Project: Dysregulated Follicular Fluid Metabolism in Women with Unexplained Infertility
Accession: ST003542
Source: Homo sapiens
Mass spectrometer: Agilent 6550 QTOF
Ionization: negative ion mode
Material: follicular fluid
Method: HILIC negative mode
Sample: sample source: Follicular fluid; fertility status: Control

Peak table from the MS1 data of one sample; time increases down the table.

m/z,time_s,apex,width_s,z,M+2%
400.1199,566,1.7e3,55,-,-
293.1705,569,2.3e3,68,-,-
311.1604,569,2.1e3,123,-,-
359.0910,569,1.8e3,198,-,-
157.0090,569,1.7e3,70,-,-
394.2713,569,1.7e3,46,-,-
255.8154,573,3.1e4,38,-,-
184.8711,573,4.7e3,38,-,-
220.8397,573,3.3e3,36,-,-
335.9189,573,2.5e3,38,-,-
274.0446,577,9.2e3,85,-,-
253.0134,577,4.3e3,45,-,-
212.9223,578,3.3e3,30,-,-
289.9005,578,2.4e3,30,-,-
331.1001,578,2.0e3,97,-,-
356.9854,580,4.1e3,34,1,-
331.0604,580,3.9e3,124,1,-
258.9144,580,3.9e3,76,-,-
366.8768,580,3.7e3,30,-,-
216.9039,580,3.5e3,30,-,-
326.0185,580,2.4e3,91,-,-
336.8908,580,2.4e3,31,-,-
130.8848,580,2.3e3,47,-,-
372.8570,580,1.9e3,31,-,-
251.0299,580,1.9e3,46,-,-
247.0347,584,7.7e4,51,1,39
208.9287,584,3.6e4,30,-,-
154.9423,584,2.2e4,30,-,-
286.9046,584,2.1e4,30,-,-
210.9255,584,2.0e4,30,-,-
292.8842,584,1.8e4,30,-,-
172.9529,584,1.6e4,30,-,-
288.9011,584,1.5e4,30,-,-
233.9180,584,1.4e4,30,-,-
214.9078,584,9.3e3,30,-,-
236.9108,584,6.1e3,30,-,-
393.2683,584,6.1e3,47,-,-
274.8735,584,4.4e3,30,1,-
370.8598,584,4.4e3,30,-,-
327.0078,584,4.0e3,43,-,-
